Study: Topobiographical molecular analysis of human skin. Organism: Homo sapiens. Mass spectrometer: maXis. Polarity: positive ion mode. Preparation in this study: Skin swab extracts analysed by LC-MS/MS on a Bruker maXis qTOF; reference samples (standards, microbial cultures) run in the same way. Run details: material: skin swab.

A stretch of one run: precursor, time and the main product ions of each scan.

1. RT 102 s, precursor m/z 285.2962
dominant [above 70% of base peak] at m/z 117.0909; 173.1527; 201.1825.
major [30-70%] at m/z 111.1119; 202.1835; 103.0738; 123.1167; 145.1225; 125.1314; 115.0696; 185.1525; 131.1083; 187.1728; 125.0947; 137.1355; 153.1273; 207.1066; 95.0841; 143.1082; 163.1489; 248.2471.
minor [10-30%] at m/z 109.0980.

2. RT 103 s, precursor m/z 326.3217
dominant [above 70% of base peak] at m/z 285.2795.
major [30-70%] at m/z 286.2796.
minor [10-30%] at m/z 303.2880; 267.2704.
trace [below 10%] at m/z 111.1167; 187.1680; 249.2555; 304.2878; 201.1840; 141.1622; 298.7520; 115.0746; 117.0908; 153.1247; 143.1077; 268.2652; 283.2641; 292.9897; 103.0739; 112.1222; 135.1221; 179.1050.

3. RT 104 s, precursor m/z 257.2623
dominant [above 70% of base peak] at m/z 103.0759.
major [30-70%] at m/z 117.0950; 201.1824; 219.2097; 135.1181; 139.1138.
minor [10-30%] at m/z 145.1224; 149.1315; 121.1015; 91.0482; 219.1889; 229.1152; 163.1489; 119.0793; 153.1289; 167.1380; 233.2050; 101.0583; 104.0786; 106.0367; 131.1125; 134.0887.

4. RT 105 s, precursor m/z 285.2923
dominant [above 70% of base peak] at m/z 89.0597; 103.0735; 111.0825; 201.1847; 107.0855; 101.0638; 145.1261.
major [30-70%] at m/z 265.2486; 215.1983; 150.1397; 153.1273; 267.1053; 191.1786; 195.1751; 101.1102; 131.1065; 168.1455; 125.0949; 153.0551; 205.1912; 247.2312; 266.2481.

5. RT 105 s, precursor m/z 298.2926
dominant [above 70% of base peak] at m/z 257.2472.
minor [10-30%] at m/z 275.2570; 258.2504; 239.2373.
trace [below 10%] at m/z 109.0983; 240.2388; 276.2602; 117.0875; 237.2189; 123.1160; 185.1552; 111.1182; 113.1350; 139.1482; 177.0912; 103.0747; 159.1348; 199.1616; 95.0931; 208.9504; 296.0160; 105.0298.

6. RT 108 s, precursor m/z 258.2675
dominant [above 70% of base peak] at m/z 173.1531; 111.0783; 159.1371.
major [30-70%] at m/z 117.0900; 121.1010; 95.0853; 109.1000; 145.1210; 103.0753; 215.1993; 163.1481; 149.1321; 198.1414; 101.0622; 139.1107; 153.1273; 125.0975; 134.0863; 202.1862; 233.2170; 93.0702; 113.0630.

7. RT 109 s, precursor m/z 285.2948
dominant [above 70% of base peak] at m/z 103.0756; 215.1995; 181.1552; 109.1015.
major [30-70%] at m/z 173.1535; 131.1069; 167.1428; 171.1024; 97.0998; 187.1659; 163.1476; 121.1003; 229.2174; 244.0082; 95.0899; 133.0523; 97.0637; 135.1164; 117.0894; 129.0896; 136.1199; 252.1622.

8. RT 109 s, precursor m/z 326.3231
dominant [above 70% of base peak] at m/z 285.2775.
minor [10-30%] at m/z 267.2664; 286.2798; 303.2871.
trace [below 10%] at m/z 109.1007; 173.1526; 304.2940; 247.2361; 97.0260; 193.2011; 131.1033; 154.1688; 123.1157; 129.0889; 136.0596; 266.2642; 159.1342; 177.1705; 165.1732; 275.1087; 299.2365; 117.0968.

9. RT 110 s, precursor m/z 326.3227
dominant [above 70% of base peak] at m/z 285.2786.
minor [10-30%] at m/z 286.2826; 303.2884; 267.2664.
trace [below 10%] at m/z 123.1162; 268.2755; 97.1015; 185.1577; 229.2154; 304.2946; 287.2801; 143.1022; 146.1277; 131.1033; 249.2564; 137.1342; 153.1632; 188.1756; 201.1872; 115.0738; 153.1288; 265.2497.

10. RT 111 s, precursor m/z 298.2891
dominant [above 70% of base peak] at m/z 257.2458.
major [30-70%] at m/z 258.2520; 275.2569.
minor [10-30%] at m/z 239.2335; 111.1160; 276.2534; 109.1025; 259.2570; 123.1135; 173.1536; 240.2382.
trace [below 10%] at m/z 95.0879; 145.1230; 201.1857; 159.1405; 191.1739; 205.1285; 263.0848; 90.0625; 99.1190; 103.0741; 117.9581.

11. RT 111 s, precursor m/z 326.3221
dominant [above 70% of base peak] at m/z 285.2782.
major [30-70%] at m/z 286.2816.
minor [10-30%] at m/z 303.2901; 267.2679; 304.2979.
trace [below 10%] at m/z 123.1163; 97.0652; 109.1013; 233.2080; 287.2892; 219.1918; 205.1918; 103.0753; 181.0157; 208.0834; 113.1328; 115.0739; 151.1523; 247.2377; 132.1115; 138.1314; 191.1766.

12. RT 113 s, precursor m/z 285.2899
dominant [above 70% of base peak] at m/z 103.0749; 117.0904.
major [30-70%] at m/z 135.1167; 159.1405; 153.1281; 163.1508; 187.1748; 191.1736; 205.1955; 173.1521; 125.0962; 201.1836; 131.1080; 247.2442; 149.1345; 229.2141.
minor [10-30%] at m/z 111.0773; 90.0626; 221.0502; 268.2568; 139.1451; 177.1600.

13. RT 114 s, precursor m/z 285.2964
dominant [above 70% of base peak] at m/z 103.0759; 201.1830; 109.0983; 117.0898; 181.1570; 149.1313.
major [30-70%] at m/z 115.0739; 215.1983; 125.0948; 205.1786; 95.0848; 229.2141; 243.2299; 123.1152; 265.2553; 113.1286; 177.1719; 209.1948; 167.1056; 187.1650; 191.1796; 139.1097.

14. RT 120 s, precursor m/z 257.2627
dominant [above 70% of base peak] at m/z 125.0950; 107.0886; 173.1516.
major [30-70%] at m/z 103.0753; 111.0826; 187.1667; 159.1376; 215.1992; 117.0915; 241.1518; 219.2095; 177.1071; 131.1014; 143.1082; 155.1431; 137.1332; 138.1315; 139.1092; 109.0635; 163.0752; 178.1538; 214.9165.

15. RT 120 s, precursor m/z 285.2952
dominant [above 70% of base peak] at m/z 139.1093; 201.1841.
major [30-70%] at m/z 95.0854; 103.0760; 131.1068; 163.1476; 149.1341; 153.1236; 107.0843; 283.1631; 125.0965; 177.1124; 117.0901; 164.1504; 173.1606; 222.1068; 104.0805; 193.0865; 129.1259; 165.1548; 187.1693; 205.1912.

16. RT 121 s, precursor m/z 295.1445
dominant [above 70% of base peak] at m/z 257.2481.
major [30-70%] at m/z 120.0803.
minor [10-30%] at m/z 275.2653; 166.0858; 201.1822; 232.0956; 167.0888; 241.7744; 136.0745; 203.1034.
trace [below 10%] at m/z 102.0581; 278.1104; 117.0874; 127.1455; 153.1314; 249.1470; 123.1154; 187.1626; 113.1329; 131.0488; 165.1632; 172.9906.

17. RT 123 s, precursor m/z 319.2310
dominant [above 70% of base peak] at m/z 171.0994.
minor [10-30%] at m/z 303.1387; 172.1031; 194.0562.
trace [below 10%] at m/z 264.1212; 295.0421; 251.0556; 126.0650; 242.1456; 311.8654; 218.0162; 299.1131; 226.0741; 133.0914; 160.1102; 162.9757; 187.1083; 207.0982; 225.0588; 304.1511; 274.1123.

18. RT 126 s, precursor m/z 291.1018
dominant [above 70% of base peak] at m/z 123.0436.
major [30-70%] at m/z 139.0386.
minor [10-30%] at m/z 165.0546; 147.0450; 233.0668; 201.1164; 249.0749.
trace [below 10%] at m/z 91.0521; 169.0532; 207.0646; 274.1436; 115.0313; 203.0672; 103.0567; 111.0072; 145.0412; 163.0334; 209.1517; 252.0899; 274.0646; 105.0706; 111.0784.

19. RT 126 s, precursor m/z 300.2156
dominant [above 70% of base peak] at m/z 257.2473.
major [30-70%] at m/z 258.2514; 275.2590.
minor [10-30%] at m/z 239.2355; 283.1686; 276.2561; 137.0601; 285.2779; 122.0350; 133.0853; 281.1501.
trace [below 10%] at m/z 221.2247; 125.0936; 201.1418; 109.0656; 235.2407; 121.0509; 138.1362; 221.1419; 223.0471; 157.1505; 174.0408.

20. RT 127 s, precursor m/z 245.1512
dominant [above 70% of base peak] at m/z 210.1132; 113.0610; 170.0821; 186.1305; 184.0775; 159.9568.
major [30-70%] at m/z 129.1011; 132.0248; 199.0523; 135.0782; 205.0893; 219.9639; 227.1125; 99.0438; 102.0541; 155.0367; 197.1305; 204.9237; 211.0682; 215.0730; 221.9409; 187.0976.

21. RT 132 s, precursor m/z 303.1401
dominant [above 70% of base peak] at m/z 137.0602.
minor [10-30%] at m/z 138.0641; 122.0345; 153.0748; 285.2733; 285.1513.
trace [below 10%] at m/z 143.1194; 119.0816; 193.0535; 172.1158; 94.0414; 95.0467; 112.0907; 135.0390; 150.0619; 163.1560; 205.0959; 273.1118; 110.0687; 128.0592; 166.9747; 265.1239.

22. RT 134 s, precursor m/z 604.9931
dominant [above 70% of base peak] at m/z 599.2843; 365.1362; 512.2483; 182.0794; 269.1092; 494.7290; 457.2151.
major [30-70%] at m/z 337.1523; 599.6260; 280.1276; 287.1635; 471.2316; 519.7428; 337.1035; 602.2902; 240.1142; 580.2784; 166.0613; 399.2192; 528.9343; 210.1824; 459.2045.

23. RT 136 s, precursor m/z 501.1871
dominant [above 70% of base peak] at m/z 137.0588.
major [30-70%] at m/z 499.1931; 188.0259; 358.1167; 229.0703; 487.2081; 222.1039; 438.8312; 139.0373; 173.1371; 185.0823; 230.9487; 243.1335; 352.2304; 404.6919; 155.0738; 269.0292; 443.3198; 223.0798; 360.1965; 400.7022; 457.7687.

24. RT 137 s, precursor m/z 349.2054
dominant [above 70% of base peak] at m/z 185.0824.
minor [10-30%] at m/z 186.0810; 153.0559; 347.1726; 151.0400; 220.0995; 125.0579; 208.0004; 251.1053; 308.6750; 268.0753; 339.6618; 163.0798; 167.0697; 279.0505; 112.0465; 127.0335; 289.9216; 347.1323; 183.1131; 196.9931; 230.1065.

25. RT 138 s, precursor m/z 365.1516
dominant [above 70% of base peak] at m/z 363.1620; 243.0962; 301.1037; 167.0667.
major [30-70%] at m/z 306.1199; 157.1367; 167.0902; 281.1400; 124.0462; 121.0749; 152.0483; 191.0695; 169.9109; 185.0876; 185.1255; 198.1220; 232.0649; 165.0573; 241.1287; 261.1505; 263.1140; 271.1006.

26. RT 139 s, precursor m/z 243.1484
dominant [above 70% of base peak] at m/z 197.1277.
major [30-70%] at m/z 132.1024.
minor [10-30%] at m/z 105.0319.
trace [below 10%] at m/z 129.0634; 198.1309; 123.1179; 126.0895; 195.9730; 233.0380; 99.0479; 167.0688; 203.1146; 207.1021; 210.0986; 97.0261; 207.1394; 209.1178; 95.0505; 107.0916; 142.0659; 179.1100; 225.1183.

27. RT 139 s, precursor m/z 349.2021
dominant [above 70% of base peak] at m/z 185.0802.
major [30-70%] at m/z 125.0593; 111.0427; 109.0240; 188.0884; 267.0435.
minor [10-30%] at m/z 179.0784; 275.1649; 110.0415; 140.0377; 151.0986; 269.0714; 132.9813; 165.0533; 186.0750; 187.1489; 235.0424; 276.1056; 303.1355; 99.0814; 153.0507; 275.0659.

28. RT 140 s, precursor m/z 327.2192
dominant [above 70% of base peak] at m/z 285.2784.
major [30-70%] at m/z 286.2832; 303.2874.
minor [10-30%] at m/z 267.2687; 133.0867; 249.2583; 177.1679.
trace [below 10%] at m/z 123.0782; 217.1187; 215.1944; 266.2481; 104.0805; 195.1806; 231.1027; 239.1045; 250.2662; 287.2821; 325.1560; 111.1161; 221.1298; 221.2068; 249.0998.

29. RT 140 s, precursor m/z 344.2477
dominant [above 70% of base peak] at m/z 327.2010.
major [30-70%] at m/z 163.0740; 133.0862; 177.1127.
minor [10-30%] at m/z 221.1384; 328.2042; 105.0330; 164.0792; 215.0967.
trace [below 10%] at m/z 239.1449; 134.0868; 173.0638; 284.0410; 178.1127; 185.0831; 275.1024; 199.1835; 247.1224; 201.1285; 110.0603; 311.1269; 97.0281.

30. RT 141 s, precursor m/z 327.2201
dominant [above 70% of base peak] at m/z 285.2792.
major [30-70%] at m/z 286.2806.
minor [10-30%] at m/z 136.0746; 267.2640; 133.0867; 325.1596; 303.2890; 283.1753; 177.1100; 149.0189; 184.0613.
trace [below 10%] at m/z 287.2860; 136.1061; 205.0831; 297.1495; 91.0546; 99.0458; 177.0860; 310.0669; 121.0290; 135.0806; 260.1331.

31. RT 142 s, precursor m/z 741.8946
dominant [above 70% of base peak] at m/z 724.4280; 371.2028; 229.0943; 209.0741; 732.9940.
major [30-70%] at m/z 354.1732; 355.1842; 513.2433; 533.1032; 347.0925; 569.0875; 225.1274; 249.1188; 425.0759; 552.2582; 581.2795; 627.1057; 712.3535; 194.0574; 219.1007; 325.1311; 343.1258.

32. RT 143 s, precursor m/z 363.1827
dominant [above 70% of base peak] at m/z 163.0742; 341.2612.
major [30-70%] at m/z 225.1572; 207.1110; 250.0862; 164.0749; 204.1304; 213.1471; 215.0409; 281.0700; 132.9791; 220.0847; 288.1976; 325.1346; 345.0878; 243.0943; 309.1729.

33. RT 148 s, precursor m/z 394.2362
dominant [above 70% of base peak] at m/z 199.0959; 215.0963; 378.3347; 261.1359; 189.0550; 201.1235; 369.6761; 131.0697; 177.0886; 187.1001; 311.0092; 98.0550; 150.0253; 195.1224; 265.1270; 334.1006.
major [30-70%] at m/z 99.0458; 193.0257; 259.1502; 209.0807; 391.2630.

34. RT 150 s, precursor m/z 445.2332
dominant [above 70% of base peak] at m/z 265.1435.
minor [10-30%] at m/z 247.1342; 266.1460.
trace [below 10%] at m/z 159.0785; 231.0544; 129.0695; 271.1202; 131.0856; 158.1115; 137.1030; 171.0921; 166.0792; 168.0579; 119.0859; 130.0788; 133.0823; 199.1420; 226.0411; 116.0614; 133.0570; 189.0823; 248.1379.

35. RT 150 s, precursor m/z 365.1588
dominant [above 70% of base peak] at m/z 349.1349; 149.0237.
major [30-70%] at m/z 103.0527; 267.1671; 318.6677; 363.1999; 114.0610; 320.1778; 247.1364; 348.1526; 168.9276; 207.1040; 231.0544; 241.1133; 363.0547; 362.2401; 285.2838.

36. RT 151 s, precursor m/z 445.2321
dominant [above 70% of base peak] at m/z 265.1432.
minor [10-30%] at m/z 247.1333; 266.1465.
trace [below 10%] at m/z 105.0691; 217.1229; 147.0798; 193.0824; 145.0994; 111.0451; 119.0852; 121.1012; 187.1101; 196.0872; 123.0423; 171.0759; 229.1188; 201.1267; 211.1130; 172.0871; 179.0785; 120.0834; 166.0921.

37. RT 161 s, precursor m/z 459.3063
dominant [above 70% of base peak] at m/z 133.0851.
major [30-70%] at m/z 177.1109.
minor [10-30%] at m/z 221.1391; 265.1649; 415.2538.
trace [below 10%] at m/z 134.0910; 457.7473; 310.1928; 435.2110; 145.0627; 219.1290; 233.0928; 102.9639; 132.0773; 135.1039; 283.1724; 328.0593; 420.9786; 167.0414; 209.1546; 223.1569; 303.0872.

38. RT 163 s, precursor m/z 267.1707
dominant [above 70% of base peak] at m/z 249.1121.
minor [10-30%] at m/z 128.0654; 250.1146; 187.0751; 141.0684; 231.1031.
trace [below 10%] at m/z 115.0535; 265.1045; 265.1421; 161.0625; 129.0683; 234.0907; 116.0604; 232.1043; 171.0454; 127.0558; 119.0447; 123.1180; 219.1013; 220.1674; 241.0361; 246.0749.

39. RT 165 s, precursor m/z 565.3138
dominant [above 70% of base peak] at m/z 547.3329.
major [30-70%] at m/z 221.1389; 133.0875.
minor [10-30%] at m/z 548.3380; 563.0754; 555.4586; 292.0955; 545.2989; 419.2426; 563.1261; 283.1772; 337.1006; 554.5172; 127.0401; 244.1264; 411.8786; 510.0139; 197.0852; 251.1217; 494.5995; 546.3080; 134.0864.

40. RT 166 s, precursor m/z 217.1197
dominant [above 70% of base peak] at m/z 173.0799.
major [30-70%] at m/z 155.0688.
minor [10-30%] at m/z 111.0440; 199.0964; 156.0748; 129.0543.
trace [below 10%] at m/z 189.0875; 155.1059; 151.9429; 86.9652; 158.0714; 163.0775; 172.1104; 173.1161; 175.1125; 198.0017; 206.0979; 116.0721; 134.0772; 174.0856; 123.1158; 127.1118.

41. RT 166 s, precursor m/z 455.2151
dominant [above 70% of base peak] at m/z 239.0900.
major [30-70%] at m/z 453.3443.
minor [10-30%] at m/z 114.0919; 128.0483.
trace [below 10%] at m/z 252.1372; 184.0504; 187.0620; 453.2355; 105.0319; 113.1075; 129.0717; 227.0871; 259.1335; 268.1526; 120.0511; 121.0290; 197.0461; 227.0675; 235.2437; 249.1188; 329.0936; 399.0721.

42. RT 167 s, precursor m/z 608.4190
dominant [above 70% of base peak] at m/z 591.3629.
major [30-70%] at m/z 592.3556.
minor [10-30%] at m/z 177.1150; 295.1538; 605.3675; 221.1405; 606.3752; 309.1868; 588.3364; 550.5168; 133.0850; 365.1510; 490.7117; 217.1217; 432.0273; 590.2776; 112.0759; 124.0507; 178.1113; 220.0667; 267.0176; 284.1750.

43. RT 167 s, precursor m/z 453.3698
dominant [above 70% of base peak] at m/z 114.0896; 435.3299.
major [30-70%] at m/z 113.1054; 151.0391; 100.1106; 96.0798; 182.1535; 239.0878; 451.2444.
minor [10-30%] at m/z 209.0781; 227.0878; 138.0333; 310.1192; 155.0712; 358.4401; 398.2344; 105.0706; 180.0775; 95.0524; 117.1434; 185.0660; 209.1588.

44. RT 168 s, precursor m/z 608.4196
dominant [above 70% of base peak] at m/z 591.3574.
major [30-70%] at m/z 365.1371; 592.3606; 589.3288.
minor [10-30%] at m/z 120.0779; 291.1247; 547.3285; 267.1565; 415.2478; 323.1526; 593.3730; 177.1139; 221.1390; 309.1906; 141.9712; 580.0530; 136.0713; 606.3243; 309.0522; 351.0856; 178.9933; 268.1624.

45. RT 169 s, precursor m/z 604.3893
dominant [above 70% of base peak] at m/z 587.3281.
minor [10-30%] at m/z 588.3278; 499.2675; 133.0868; 365.1362; 349.1904; 177.1098; 591.3670; 240.1572.
trace [below 10%] at m/z 199.0927; 463.7175; 327.1309; 586.9157; 334.1005; 492.3603; 549.1276; 212.0629; 239.1507; 397.2393; 467.1273; 491.2845; 99.0429.

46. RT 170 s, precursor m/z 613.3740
dominant [above 70% of base peak] at m/z 610.3117; 609.3094.
major [30-70%] at m/z 611.3177; 417.1508; 435.1659; 542.7820; 202.1383; 271.1104; 368.2325; 502.7909; 395.1933; 439.2351; 512.8129; 518.9315.
minor [10-30%] at m/z 274.1600; 339.1819; 411.2574; 179.1237; 238.9786; 355.1017; 373.2396; 110.0696.

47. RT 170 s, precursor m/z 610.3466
dominant [above 70% of base peak] at m/z 608.3829.
major [30-70%] at m/z 591.3593.
minor [10-30%] at m/z 592.3541; 435.1586; 267.1439; 439.1393; 547.3168; 233.0775; 552.8003; 593.3527; 133.0841; 175.0941; 366.1714; 493.0752; 590.3404.
trace [below 10%] at m/z 139.0396; 234.1198; 413.1222; 433.1934; 569.9700; 199.1111; 283.0968.

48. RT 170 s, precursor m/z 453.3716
dominant [above 70% of base peak] at m/z 100.1119; 435.3316; 182.1544.
major [30-70%] at m/z 151.0461; 239.0864; 451.1736; 189.0522; 415.1938; 422.7221; 231.1209; 210.1512; 110.0603; 111.0398; 295.0774; 441.7387; 140.0848; 205.0916; 267.1573; 271.0907; 349.1475; 354.2068; 435.1985.

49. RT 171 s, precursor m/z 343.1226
dominant [above 70% of base peak] at m/z 181.0499; 163.0755.
minor [10-30%] at m/z 182.0524; 325.0915; 105.0348; 137.0582; 199.0605; 326.0899; 341.2051.
trace [below 10%] at m/z 133.0626; 295.1308; 341.2663; 225.1094; 302.1983; 309.2025; 97.0295; 313.6584; 111.0796; 272.0900; 334.1295; 236.1318; 289.1703.

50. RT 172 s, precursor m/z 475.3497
dominant [above 70% of base peak] at m/z 297.1473; 472.9635; 280.1441; 180.8788; 243.1426; 250.1145; 335.1224; 312.0408; 323.0801; 397.1163; 417.2096; 110.0728; 178.1007; 298.1990; 391.1682.
major [30-70%] at m/z 207.0637; 362.1837; 444.7355; 120.0837; 127.0872; 165.0278; 203.1345.

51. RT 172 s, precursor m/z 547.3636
dominant [above 70% of base peak] at m/z 133.0849; 177.1126.
major [30-70%] at m/z 221.1397.
minor [10-30%] at m/z 309.1889; 265.1641; 283.1703; 503.3105; 545.3458; 131.0711; 353.2157; 387.0922; 327.1989; 365.1979; 183.0780; 281.1432; 397.2444; 334.1432; 526.9888.
trace [below 10%] at m/z 178.1147; 149.0964; 201.1125; 519.0038.

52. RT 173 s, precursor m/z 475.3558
dominant [above 70% of base peak] at m/z 333.0873; 473.3013.
major [30-70%] at m/z 221.0827; 473.1975; 281.1232; 217.1040; 453.1689; 316.8034; 383.1721; 164.0586; 240.0616; 313.1444; 215.1370; 315.0712; 413.8174; 220.0109; 441.2289; 101.0103; 115.0526; 157.0532; 277.1489; 316.0714.

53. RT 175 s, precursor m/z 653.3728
dominant [above 70% of base peak] at m/z 635.3784.
major [30-70%] at m/z 337.1042; 650.3808; 177.1109; 307.1609.
minor [10-30%] at m/z 309.1816; 196.0872; 460.8833; 636.3777; 650.9319; 178.1140; 199.0634; 265.1586; 649.4042; 206.0950; 224.1917; 234.8048; 256.2357; 258.9895; 297.1563; 323.0551; 495.1568.

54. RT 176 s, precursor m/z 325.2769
dominant [above 70% of base peak] at m/z 163.1327.
major [30-70%] at m/z 107.0710; 285.2772.
minor [10-30%] at m/z 303.2894.
trace [below 10%] at m/z 286.2802; 164.1352; 163.0742; 247.2360; 267.2703; 153.0724; 177.1680; 323.2339; 109.1012; 201.1858; 259.1208; 97.1025; 125.0936; 234.0651; 250.0611; 103.0729; 126.0963; 129.0288.

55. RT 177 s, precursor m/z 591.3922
dominant [above 70% of base peak] at m/z 177.1121.
major [30-70%] at m/z 133.0859.
minor [10-30%] at m/z 221.1396; 588.4083; 197.0810; 131.0693; 485.2921; 175.0987; 327.2037; 309.1949; 503.2975; 134.0926; 222.1431; 397.2379; 353.2184; 386.0965; 540.9399; 256.0797; 547.3365; 233.0532; 249.1173; 392.0692.

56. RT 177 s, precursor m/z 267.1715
dominant [above 70% of base peak] at m/z 173.0619; 205.0865; 123.1165; 190.0634.
major [30-70%] at m/z 217.0844; 115.0602; 249.1601; 194.0961; 210.1189; 265.1755; 99.0458; 225.1005; 265.1354; 157.0308; 173.1030; 265.0978; 111.0113; 116.0613; 137.0680; 203.0728; 213.1267; 145.0600.

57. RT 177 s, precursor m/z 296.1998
dominant [above 70% of base peak] at m/z 257.2459.
major [30-70%] at m/z 239.2365.
minor [10-30%] at m/z 275.2620; 258.2533; 155.1089; 133.0891; 129.0559; 141.1149.
trace [below 10%] at m/z 159.1095; 226.1546; 239.1507; 129.0717; 199.1223; 278.1013; 219.0183; 279.1541; 121.0990; 165.0916; 274.1732; 281.1390; 293.1293; 133.0616.

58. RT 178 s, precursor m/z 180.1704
dominant [above 70% of base peak] at m/z 163.1318.
major [30-70%] at m/z 107.0699.
minor [10-30%] at m/z 164.1337.
trace [below 10%] at m/z 147.0423; 161.0578; 126.0453; 97.9653; 154.0750; 95.0233; 162.0985; 98.9784; 133.0294; 151.0741; 93.0683; 101.0964; 157.0257; 102.0961; 121.0748; 145.0195; 169.0567; 116.1405; 94.0722.

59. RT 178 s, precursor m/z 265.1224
dominant [above 70% of base peak] at m/z 245.1373; 171.1035.
major [30-70%] at m/z 173.0580; 205.0844; 227.1251; 97.1024.
minor [10-30%] at m/z 189.1112; 125.0973; 155.0612; 209.1181; 217.0863; 116.0599; 191.0309; 172.1021; 246.1402; 141.1101; 129.0242; 238.1002; 171.0504; 203.0635; 154.0797; 182.1054.

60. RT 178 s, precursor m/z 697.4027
dominant [above 70% of base peak] at m/z 679.4100.
major [30-70%] at m/z 680.4138; 677.3859; 692.3419; 693.4081; 265.1494; 695.4092; 169.0670; 370.1881; 455.2449; 482.9601; 562.6975; 310.0980; 517.8311; 537.1453; 630.0460; 137.0237; 289.0992; 393.1877; 665.9810; 200.1025; 275.1153.

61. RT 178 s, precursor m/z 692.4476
dominant [above 70% of base peak] at m/z 675.3768.
minor [10-30%] at m/z 676.3842; 133.0839; 677.3880; 155.0728; 679.3978; 690.2771; 309.2198; 133.1142; 367.1609; 622.2900; 678.3896; 678.6675; 175.0939; 375.0929; 526.0067; 125.0624; 261.1323; 131.0692; 361.0984; 376.1602.
trace [below 10%] at m/z 177.1031.

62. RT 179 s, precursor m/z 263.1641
dominant [above 70% of base peak] at m/z 245.1381.
major [30-70%] at m/z 227.1276; 125.0953; 171.1014; 189.1120.
minor [10-30%] at m/z 209.1546; 205.0861; 246.1396; 190.1129; 173.0604; 227.1636; 217.0841; 228.1323.
trace [below 10%] at m/z 153.0879; 107.0882; 190.0652; 173.1317; 126.0977; 203.0692; 261.1271; 228.1682; 173.1055.

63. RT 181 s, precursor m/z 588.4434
dominant [above 70% of base peak] at m/z 570.3861; 377.1817; 400.2020; 574.2637; 399.1745; 166.0662; 120.0837; 133.0867; 193.0686; 222.1036; 355.1727; 228.0661; 585.3173.
major [30-70%] at m/z 132.0978; 152.1414; 233.1169; 260.0943; 404.7155; 137.0633; 401.1756; 458.6534; 183.1855.
